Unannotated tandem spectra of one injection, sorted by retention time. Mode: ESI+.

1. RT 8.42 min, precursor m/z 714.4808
87.0492	49
103.0447	47
108.0899	69
115.0798	41
117.0950	100
157.1273	57
175.1373	99
233.1797	51
361.1849	57
389.2526	45
419.2245	57
447.2938	47
593.3507	41
709.4367	45

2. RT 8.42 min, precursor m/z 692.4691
87.0494	47
99.0848	45
103.0447	32
108.0912	86
115.0805	38
117.0952	100
137.1130	28
157.1262	65
175.1370	76
389.2541	34
433.2461	30
491.2861	29
607.3629	31
665.4092	29

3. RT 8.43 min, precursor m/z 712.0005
87.0497	22
99.0864	30
117.0963	100
157.1083	34
175.1380	71
233.1772	27
389.2509	35
477.2622	26
535.3128	24
593.3501	36
708.4792	48
708.7919	35
709.1276	45
709.4385	47

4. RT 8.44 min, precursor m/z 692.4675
99.0847	28
103.0440	40
108.0909	35
115.0795	28
117.0961	100
157.1266	39
175.1366	78
389.2515	42
433.2473	38
447.2963	35
549.3248	32
607.3644	26
663.4519	33
665.4073	37

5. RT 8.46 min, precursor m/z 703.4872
99.0847	35
103.0439	37
117.0949	73
147.0693	34
157.1277	46
175.1364	65
361.1853	52
419.2273	64
477.2682	37
535.3080	43
593.3545	39
699.9463	55
700.4461	100
700.9468	60

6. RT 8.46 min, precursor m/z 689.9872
99.0869	34
103.0434	57
108.0889	29
117.0952	100
157.1278	45
175.1370	79
233.1771	37
389.2557	33
433.2427	40
447.2959	34
549.3241	34
607.3676	35
630.0798	40
663.4471	32

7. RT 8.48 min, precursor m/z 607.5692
109.1061	8
135.1213	10
149.1369	13
163.1523	10
179.1833	9
189.1673	11
203.1828	11
205.1986	11
217.1983	9
243.2137	9
257.2293	11
285.2605	14
369.3538	100
370.3573	31

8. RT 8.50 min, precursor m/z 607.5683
109.1058	11
121.1059	9
135.1212	11
149.1367	13
163.1525	13
189.1677	14
203.1830	12
205.1981	10
217.1991	9
243.2142	9
257.2298	13
285.2604	13
369.3541	100
370.3569	31

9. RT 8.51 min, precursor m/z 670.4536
87.0492	26
115.0797	34
117.0588	26
117.0967	100
157.1283	36
175.1365	63
186.1251	24
233.1769	40
313.2010	23
505.3286	24
563.3456	33
621.3861	28
641.4427	47
641.9365	38

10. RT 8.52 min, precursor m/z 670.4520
115.0812	38
117.0619	34
117.0959	100
157.1248	33
175.1376	75
233.1782	31
389.2147	40
447.2570	67
505.3093	38
563.3365	48
621.3832	49
641.4399	95
641.9385	56
642.4408	35

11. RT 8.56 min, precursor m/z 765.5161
99.0854	52
108.0903	61
117.0954	100
157.1270	38
175.1362	100
186.1298	32
233.1759	62
313.1982	31
389.2520	43
405.2120	39
447.2939	38
505.3364	35
637.3754	42
695.4178	34

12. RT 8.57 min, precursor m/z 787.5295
99.0868	35
108.0906	27
115.0802	33
117.0957	100
157.1268	35
175.1372	81
186.1278	40
215.1485	27
233.1776	38
389.2539	53
391.1935	25
447.2949	35
565.3246	33
623.3573	31

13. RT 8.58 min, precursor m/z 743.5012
87.0489	37
99.0860	35
103.0438	38
108.0913	53
115.0793	33
117.0961	100
157.1078	23
157.1269	28
175.1366	65
186.1302	29
233.1778	42
389.2514	26
447.2926	26
709.4353	23

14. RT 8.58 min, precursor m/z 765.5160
99.0858	47
103.0438	27
108.0919	27
115.0797	38
117.0954	78
157.1239	33
175.1372	100
186.1284	50
233.1782	46
389.2535	33
447.2911	31
521.2886	29
695.4181	32
753.4640	30

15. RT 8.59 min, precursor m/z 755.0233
87.0486	28
103.0451	30
117.0956	77
157.1259	29
175.1366	35
405.2138	29
463.2536	27
579.3371	26
637.3782	35
711.9617	100
713.9557	33
751.4712	30
751.9812	29
752.4857	30

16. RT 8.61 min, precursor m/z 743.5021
87.0488	25
99.0850	27
103.0439	27
108.0901	27
115.0791	29
117.0955	100
157.1250	36
175.1362	67
186.1272	33
233.1759	39
313.2037	30
389.2522	34
447.2967	26
505.3395	37

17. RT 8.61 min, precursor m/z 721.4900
87.0489	39
99.0854	54
103.0433	40
108.0902	61
117.0952	83
137.1119	41
157.1254	50
175.1373	100
186.1312	31
233.1770	52
447.2919	40
549.3245	46
607.3729	33
718.4534	32

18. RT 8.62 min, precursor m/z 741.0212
108.0902	36
115.0808	38
117.0951	100
157.1272	43
175.1365	98
186.1288	36
233.1779	44
313.1989	36
389.2523	42
409.2654	39
438.2909	48
447.2914	43
467.3111	69
737.4935	68

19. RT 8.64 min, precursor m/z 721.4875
87.0497	21
99.0867	28
108.0911	21
115.0794	26
117.0957	100
157.1263	26
175.1369	68
233.1791	35
313.2029	22
375.1973	29
389.2528	21
433.2428	25
491.2863	25
549.3234	29

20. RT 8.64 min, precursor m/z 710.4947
99.0858	52
103.0438	54
115.0812	39
117.0948	100
175.1368	63
233.1775	38
375.1996	49
433.2423	57
491.2840	59
549.3263	64
607.3729	81
608.3651	40
665.4053	74
707.4749	49

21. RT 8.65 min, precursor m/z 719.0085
87.0489	34
99.0860	56
108.0913	32
117.0962	86
157.1259	34
175.1359	100
233.1782	44
389.2532	50
433.2448	51
447.3024	37
491.2846	54
549.3238	32
607.3646	48
715.4836	42

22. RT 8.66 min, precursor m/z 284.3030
81.0747	37
88.0829	54
102.0951	100
135.1208	38

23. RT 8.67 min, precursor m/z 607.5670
123.1221	14
135.1211	18
149.1360	16
203.1816	15
217.1998	12
243.2136	13
285.2608	13
367.3417	16
369.3542	100
370.3587	31
385.3485	51
386.3536	15
403.3592	30
606.0627	59

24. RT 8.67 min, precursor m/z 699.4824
99.0861	44
117.0959	100
133.0902	43
144.0835	33
157.1066	46
157.1268	49
175.1375	87
233.1802	35
313.2022	34
389.2539	34
505.3366	29
563.3452	32
639.4268	39
679.4309	41

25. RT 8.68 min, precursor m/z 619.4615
87.0499	33
89.0641	19
99.0851	19
115.0801	28
117.0952	56
133.0903	23
175.1378	28
389.2495	19
393.9797	25
447.2931	24
477.9898	40
505.3347	29
540.0073	100
558.0198	37

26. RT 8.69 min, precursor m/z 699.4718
87.0499	34
117.0584	33
117.0956	100
157.1250	32
175.1371	55
389.2168	34
389.2510	35
447.2547	34
447.2893	34
621.3855	32
639.7628	35
670.4532	51
670.9580	49
679.4232	36

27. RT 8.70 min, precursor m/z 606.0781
89.0653	47
117.0948	76
133.0902	57
177.1168	43
313.2018	38
331.2066	45
369.3530	59
389.2571	42
447.2956	83
462.2778	37
505.3401	84
553.3115	46
603.4122	100
604.4070	37

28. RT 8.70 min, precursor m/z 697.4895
99.0854	40
115.0802	39
117.0596	49
117.0947	100
157.1079	39
157.1269	58
175.1367	58
186.1269	43
233.1770	53
331.2105	39
447.2579	62
447.2899	67
505.3321	46
670.4545	84

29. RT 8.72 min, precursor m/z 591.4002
99.0846	47
115.0791	43
117.0951	78
133.0907	49
175.1387	53
313.2037	45
389.2487	56
393.2116	43
437.2403	58
447.2918	100
505.3371	66
563.3741	53
589.3810	47
589.6801	45

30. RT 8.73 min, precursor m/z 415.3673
151.0795	100
152.0831	10
177.0948	7
191.1097	21
205.1246	7

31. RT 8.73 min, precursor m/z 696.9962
117.0956	77
133.0916	44
175.1371	77
331.2118	44
447.2563	40
447.2948	42
505.2993	61
563.3438	42
639.4268	43
639.7563	46
670.4598	79
670.9636	45
679.4177	46
693.4727	100

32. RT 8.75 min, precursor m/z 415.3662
151.0798	100
152.0830	12
177.0942	8
191.1105	19
205.1259	6

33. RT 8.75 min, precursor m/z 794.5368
87.0501	37
99.0850	40
108.0908	52
115.0797	39
117.0968	100
157.1265	43
175.1359	92
186.1288	41
233.1761	51
389.2538	40
447.2961	50
637.3803	39
753.4601	35
791.8493	47

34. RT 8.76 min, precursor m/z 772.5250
87.0488	34
99.0858	68
103.0432	41
108.0901	43
115.0803	38
117.0950	100
157.1248	52
175.1370	69
186.1288	33
233.1798	41
389.2512	40
651.3972	36
709.4401	32
767.4810	52

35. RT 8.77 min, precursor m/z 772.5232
99.0856	39
103.0424	32
108.0904	33
117.0959	100
157.1243	45
175.1376	63
186.1271	40
233.1773	46
361.1881	34
389.2527	34
447.2938	32
477.2706	28
651.4019	34
709.4356	40

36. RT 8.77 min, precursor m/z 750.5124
87.0490	27
99.0850	25
108.0918	28
115.0804	19
117.0957	47
157.1262	24
175.1375	50
233.1772	26
389.2508	24
711.9598	68
747.4860	100
747.8224	98
748.1589	54
748.4905	36

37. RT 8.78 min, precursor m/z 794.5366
99.0849	33
108.0916	34
115.0811	34
117.0962	100
137.1117	37
157.1084	35
157.1266	53
165.0860	29
175.1380	77
233.1775	74
313.2062	33
389.2527	52
447.2921	45
521.2966	31

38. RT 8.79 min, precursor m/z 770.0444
115.0801	43
117.0962	100
157.1115	30
157.1275	65
175.1369	83
186.1291	36
233.1794	53
389.2504	34
419.2294	34
447.2964	31
535.3064	47
593.3510	40
767.4868	41
768.4692	29

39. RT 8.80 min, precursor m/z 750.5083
99.0858	15
103.0442	15
117.0954	47
157.1267	22
175.1358	36
233.1780	15
389.2536	16
447.2949	22
711.9590	24
747.4866	78
747.8201	100
748.1531	69
748.4857	35
748.8295	14

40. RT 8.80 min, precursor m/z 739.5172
103.0436	61
117.0957	100
175.1368	82
233.1772	42
389.2530	49
409.2730	38
447.2938	49
467.3105	36
491.2820	41
505.3369	37
665.4106	41
736.4910	51
737.0002	42
737.4974	46

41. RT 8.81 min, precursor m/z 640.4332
99.0857	51
108.0924	35
117.0956	100
133.0902	63
144.0814	42
175.1367	78
177.1181	37
389.2519	53
447.2932	77
505.3390	40
563.3763	64
637.3935	80
637.7287	42
638.3888	34

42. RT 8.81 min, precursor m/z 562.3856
117.0968	50
133.0900	29
389.2539	59
447.2986	31
512.3247	30
559.1326	29
559.3828	100
559.5181	54
560.1337	39
560.3854	34

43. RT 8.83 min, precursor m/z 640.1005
87.0497	69
89.0651	54
99.0852	53
115.0803	49
117.0958	100
175.1360	39
177.1136	40
233.1762	42
389.2515	84
447.2949	55
505.3364	75
563.3832	54
637.4081	49
637.7281	54

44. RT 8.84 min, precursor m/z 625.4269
87.0504	4
117.0954	7
133.0916	5
157.1267	4
175.1364	6
389.2523	5
447.2943	6
477.9900	5
540.0077	13
570.7156	5
571.0491	5
622.0301	100
623.0357	28
623.3953	6

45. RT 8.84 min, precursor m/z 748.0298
108.0915	5
115.0796	6
117.0947	14
175.1380	13
233.1812	6
447.2972	5
744.4971	9
744.8465	70
745.0049	6
745.1818	100
745.5175	78
745.8472	35
746.1848	12
746.5104	6

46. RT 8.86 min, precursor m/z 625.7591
115.0790	30
117.0952	63
133.0902	28
175.1385	34
233.1794	23
313.2022	19
389.2510	35
447.2919	50
505.3333	31
563.3762	26
622.0309	97
623.0333	100
623.4128	20
624.0396	25

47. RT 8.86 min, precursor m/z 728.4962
87.0493	38
108.0909	77
115.0794	40
117.0955	100
157.1074	34
157.1275	38
175.1358	49
233.1778	49
389.2502	48
447.2580	38
447.2909	40
505.3351	34
621.3922	35
703.7908	34

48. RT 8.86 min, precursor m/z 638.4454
87.0487	37
99.0861	38
115.0807	31
117.0957	100
133.0903	37
175.1364	47
233.1791	31
389.2498	42
447.2945	57
505.3365	41
563.3749	47
635.0819	55
635.4039	53
636.4094	34

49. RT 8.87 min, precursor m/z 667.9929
117.0967	44
157.1269	16
175.1372	26
186.1264	15
389.2522	20
390.2531	12
447.2917	32
505.3372	36
563.3755	18
621.4213	12
664.4272	100
664.7614	86
665.0946	41
665.4330	24

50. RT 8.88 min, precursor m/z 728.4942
99.0849	33
108.0903	40
115.0814	30
117.0958	100
137.1121	30
157.1258	52
175.1365	66
233.1794	35
389.2508	43
447.2586	38
447.2953	43
505.3026	44
505.3374	41
621.3892	32

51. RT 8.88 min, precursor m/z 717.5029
99.0859	41
117.0574	47
117.0970	100
133.0895	28
157.1279	40
175.1358	44
233.1775	32
389.2167	51
389.2460	33
447.2581	47
505.3013	61
563.3481	48
621.3884	53
679.4242	52

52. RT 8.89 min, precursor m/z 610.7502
87.0490	54
89.0652	51
115.0792	48
117.0952	90
133.0907	52
144.0816	41
157.1282	48
175.1373	100
177.1185	44
313.2018	52
389.2545	85
393.2106	66
447.2958	79
563.3766	42

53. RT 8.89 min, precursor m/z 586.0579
89.0647	32
99.0853	31
117.0956	100
157.1279	30
175.1375	82
233.1796	36
299.1434	50
313.2004	31
319.1379	27
389.2563	70
447.2956	51
505.3373	27
582.8710	49
583.3740	27

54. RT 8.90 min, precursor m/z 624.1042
117.0964	4
175.1348	3
389.2485	5
447.2925	5
477.9879	6
540.0068	13
558.0220	5
611.3616	3
620.7327	6
621.0679	4
622.0286	100

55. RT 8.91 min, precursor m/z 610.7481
87.0498	57
99.0854	60
115.0800	36
117.0950	100
144.0823	33
157.1271	33
175.1369	56
233.1770	36
331.2100	38
389.2523	85
411.2490	58
447.2952	81
487.3306	39
505.3327	70

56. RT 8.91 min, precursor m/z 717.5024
87.0505	28
99.0877	35
115.0809	32
117.0587	42
117.0956	100
133.0898	31
157.1265	58
175.1356	68
233.1768	29
389.2227	42
447.2583	50
505.3005	63
621.3835	33
679.4234	45

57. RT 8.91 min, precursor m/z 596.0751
89.0653	29
99.0863	25
115.0789	32
117.0960	100
133.0903	38
175.1371	52
331.2061	24
389.2500	73
393.2061	37
447.2932	57
451.2525	26
505.3338	35
563.3550	27
567.3453	25

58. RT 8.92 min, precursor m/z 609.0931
99.0849	37
115.0804	37
117.0966	100
133.0891	47
175.1370	41
331.2098	38
389.2512	68
393.2120	34
447.2955	92
469.2939	42
505.3360	68
563.3774	39
605.7358	41
606.0591	47

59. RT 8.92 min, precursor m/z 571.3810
87.0494	36
89.0645	54
99.0862	26
115.0785	58
117.0936	100
133.0907	57
175.1358	50
313.1944	26
363.2020	40
389.2520	69
447.2923	73
505.3326	30
563.3760	29
565.3276	30

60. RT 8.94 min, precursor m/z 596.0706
115.0796	35
117.0957	100
133.0892	44
175.1367	83
177.1181	32
349.1861	49
371.2395	28
389.2521	90
418.2598	30
447.2897	59
476.2997	28
505.3360	47
563.3752	47
581.3480	33

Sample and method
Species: Mus musculus
Instrument: impact
Preparation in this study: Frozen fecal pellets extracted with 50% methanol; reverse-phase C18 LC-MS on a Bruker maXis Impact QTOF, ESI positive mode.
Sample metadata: extract: 50% methanol; infection phase: post; latitude and longitude as deposited: 32.84 N, 117.26 W; health: Chagas disease (infected); time: day 49 post-infection; material: feces; method: LC-MS C18 positive ESI, maXis Impact; treatment: Trypanosoma cruzi infection (CL+Luc)
